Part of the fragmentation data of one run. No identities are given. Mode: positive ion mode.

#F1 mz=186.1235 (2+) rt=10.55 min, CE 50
#1 60.0556|0.06
#2 63.9777|0.02
#3 70.0650|1.00
#4 71.0683|0.03
#5 72.0806|0.21
#6 84.0805|0.02
#7 116.0710|0.05
#8 130.0977|0.03
#9 142.0975|0.04
#10 158.0929|0.03
#11 175.1187|0.14
#12 228.4035|0.08
#13 228.4346|0.05
#14 274.1880|0.10

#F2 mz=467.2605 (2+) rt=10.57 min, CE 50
#1 110.0713|1.00
#2 110.0966|0.31
#3 127.1236|0.13
#4 155.1180|0.39
#5 156.0762|0.69
#6 228.4031|0.22
#7 506.5650|0.12
#8 801.6190|0.09

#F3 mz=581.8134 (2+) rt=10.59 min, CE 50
#1 143.0812|0.35
#2 143.1183|0.25
#3 171.0771|0.41
#4 183.1491|0.27
#5 228.3944|0.30
#6 228.4261|1.00
#7 365.7980|0.16
#8 442.5106|0.15
#9 555.2856|0.20
#10 612.3121|0.54
#11 725.3894|0.16
#12 913.0344|0.19
#13 992.5165|0.17
#14 1163.8501|0.18

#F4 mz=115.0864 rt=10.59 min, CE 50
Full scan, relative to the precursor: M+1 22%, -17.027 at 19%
#1 51.8400|0.02
#2 55.8504|0.03
#3 65.2530|0.02
#4 65.3747|0.02
#5 70.0650|1.00
#6 97.0757|0.04
#7 104.4896|0.02
#8 115.0863|0.09

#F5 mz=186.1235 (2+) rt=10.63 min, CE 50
#1 55.0542|0.03
#2 60.0555|0.04
#3 70.0650|1.00
#4 71.0685|0.02
#5 72.0807|0.19
#6 116.0703|0.04
#7 142.0976|0.03
#8 158.0923|0.04
#9 175.1188|0.14
#10 228.4317|0.02
#11 274.1874|0.09

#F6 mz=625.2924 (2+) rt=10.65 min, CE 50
#1 157.9794|0.15
#2 228.4105|1.00
#3 244.1281|0.15
#4 274.3621|0.16
#5 286.2153|0.20
#6 310.5681|0.17
#7 397.4106|0.17
#8 511.2503|0.44

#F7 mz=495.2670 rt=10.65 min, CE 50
#1 70.0651|0.81
#2 95.0941|0.26
#3 110.0710|0.50
#4 119.0602|0.50
#5 136.0869|1.00
#6 147.0556|0.65
#7 159.1996|0.26
#8 164.0822|0.80
#9 166.0539|0.31
#10 451.2752|0.37
#11 459.0562|0.29

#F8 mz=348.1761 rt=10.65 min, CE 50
#1 61.0374|0.33
#2 70.0652|0.52
#3 70.0785|0.45
#4 72.0810|1.00
#5 86.0957|0.40
#6 171.8946|0.35
#7 197.9778|0.40
#8 204.0558|0.36

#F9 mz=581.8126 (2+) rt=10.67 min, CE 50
#1 171.0766|0.68
#2 228.4273|0.88
#3 335.9023|0.41
#4 364.9429|0.37
#5 505.8481|0.38
#6 571.2697|0.38
#7 612.3082|1.00

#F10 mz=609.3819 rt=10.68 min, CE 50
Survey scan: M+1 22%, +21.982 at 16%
#1 70.0649|1.00
#2 288.2040|0.44
#3 322.1870|0.52
#4 434.6797|0.24
#5 448.9236|0.24
#6 487.8381|0.20

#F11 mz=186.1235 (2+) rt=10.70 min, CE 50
#1 60.0555|0.06
#2 70.0650|1.00
#3 71.0683|0.02
#4 72.0807|0.19
#5 116.0705|0.04
#6 142.0976|0.03
#7 158.0926|0.03
#8 175.1189|0.13
#9 274.1870|0.10

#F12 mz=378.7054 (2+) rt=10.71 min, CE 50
#1 80.5865|0.21
#2 84.0807|0.69
#3 110.0716|0.67
#4 129.1018|0.41
#5 147.7899|0.23
#6 194.1221|0.20
#7 202.4360|0.24
#8 228.4122|1.00
#9 228.4562|0.29
#10 322.4422|0.27
#11 621.3638|0.22

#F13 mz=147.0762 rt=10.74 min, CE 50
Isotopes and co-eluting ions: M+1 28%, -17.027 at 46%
#1 44.0494|0.29
#2 84.0805|1.00
#3 119.0493|0.13
#4 130.0863|0.13

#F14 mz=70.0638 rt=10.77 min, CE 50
#1 43.0541|0.01
#2 68.0494|0.01
#3 70.0650|1.00

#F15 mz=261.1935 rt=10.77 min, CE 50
#1 56.0494|0.04
#2 84.0806|1.00
#3 85.0839|0.63
#4 86.0962|0.03
#5 129.1021|0.04
#6 130.1056|0.04
#7 147.1127|0.03
#8 148.1163|0.03
#9 244.1731|0.04

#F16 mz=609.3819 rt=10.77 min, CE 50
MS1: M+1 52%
#1 70.0650|1.00
#2 75.0657|0.25
#3 146.0002|0.29
#4 350.2704|0.26
#5 575.0767|0.26

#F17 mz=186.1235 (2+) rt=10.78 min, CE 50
#1 55.0542|0.02
#2 60.0556|0.05
#3 70.0650|1.00
#4 71.0684|0.02
#5 72.0807|0.18
#6 116.0705|0.04
#7 142.0972|0.03
#8 158.0923|0.04
#9 175.1189|0.12
#10 228.4173|0.04
#11 274.1875|0.13

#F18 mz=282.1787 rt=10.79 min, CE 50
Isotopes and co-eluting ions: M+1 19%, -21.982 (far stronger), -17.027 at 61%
#1 151.0839|0.78
#2 161.9651|0.44
#3 169.0948|1.00
#4 237.1925|0.47
#5 282.1806|0.60

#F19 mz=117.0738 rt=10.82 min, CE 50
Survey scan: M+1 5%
#1 70.0650|0.28
#2 71.0683|1.00
#3 72.0805|0.03
#4 117.0741|0.22

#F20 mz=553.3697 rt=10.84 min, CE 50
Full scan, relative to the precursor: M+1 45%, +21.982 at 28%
#1 70.0651|1.00
#2 118.9539|0.73
#3 169.0948|0.64
#4 524.0911|0.77

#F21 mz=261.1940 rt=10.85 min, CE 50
#1 56.0493|0.04
#2 84.0807|1.00
#3 85.0839|0.61
#4 86.0964|0.03
#5 129.1022|0.05
#6 130.1057|0.03
#7 147.1128|0.03
#8 148.1167|0.03
#9 244.1730|0.05
#10 261.1976|0.02

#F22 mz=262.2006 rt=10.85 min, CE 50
#1 56.0494|0.03
#2 84.0806|1.00
#3 85.0838|0.45
#4 86.0813|0.02
#5 86.0876|0.11
#6 86.0964|0.02
#7 87.0997|0.02
#8 101.1072|0.02
#9 129.1025|0.03
#10 136.0761|0.02
#11 245.1756|0.04

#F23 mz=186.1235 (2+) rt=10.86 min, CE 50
#1 60.0556|0.05
#2 70.0650|1.00
#3 72.0806|0.17
#4 116.0705|0.04
#5 142.0975|0.03
#6 158.0923|0.04
#7 175.1188|0.14
#8 274.1870|0.11

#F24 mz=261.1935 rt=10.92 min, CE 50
#1 56.0494|0.04
#2 84.0807|1.00
#3 85.0839|0.61
#4 86.0962|0.03
#5 129.1022|0.04
#6 130.0867|0.02
#7 130.1060|0.03
#8 147.1124|0.03
#9 148.1163|0.02
#10 244.1735|0.05

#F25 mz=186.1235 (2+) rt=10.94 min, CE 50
#1 50.0751|0.04
#2 51.4698|0.03
#3 67.3458|0.04
#4 70.0650|1.00
#5 72.0807|0.19
#6 102.3303|0.03
#7 175.1185|0.18
#8 220.8586|0.04
#9 228.4033|0.04
#10 228.4271|0.06
#11 264.2729|0.04
#12 274.1887|0.05
#13 289.0834|0.04
#14 334.0177|0.04

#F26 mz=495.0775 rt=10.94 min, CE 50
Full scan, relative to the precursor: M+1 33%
#1 70.0651|0.69
#2 84.0443|0.83
#3 113.0718|0.42
#4 183.9943|0.53
#5 235.9465|0.45
#6 240.0189|1.00
#7 258.0306|0.71

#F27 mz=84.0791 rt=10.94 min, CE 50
#1 41.0385|0.27
#2 56.0494|1.00
#3 84.0806|0.05

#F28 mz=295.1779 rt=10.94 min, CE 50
#1 56.0494|0.04
#2 84.0807|1.00
#3 85.0839|0.47
#4 120.0806|0.05
#5 121.0842|0.05
#6 129.1023|0.04
#7 130.0865|0.03
#8 130.1060|0.02
#9 147.1127|0.03

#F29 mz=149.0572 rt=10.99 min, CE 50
#1 56.0494|0.04
#2 57.0527|0.06
#3 84.0443|0.31
#4 85.0475|1.00
#5 86.0316|0.02
#6 102.0549|0.05
#7 103.0584|0.19
#8 131.0535|0.13

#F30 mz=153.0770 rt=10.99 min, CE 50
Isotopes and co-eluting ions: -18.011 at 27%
#1 59.0593|0.06
#2 59.0676|0.04
#3 88.0577|1.00
#4 106.0685|0.18

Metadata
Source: Escherichia coli
Instrument: Thermo Orbitrap Exploris 240
Material: culture supernatant
Time: 4 h
Treatment: untreated growth control
Strain: clinical isolate
Project: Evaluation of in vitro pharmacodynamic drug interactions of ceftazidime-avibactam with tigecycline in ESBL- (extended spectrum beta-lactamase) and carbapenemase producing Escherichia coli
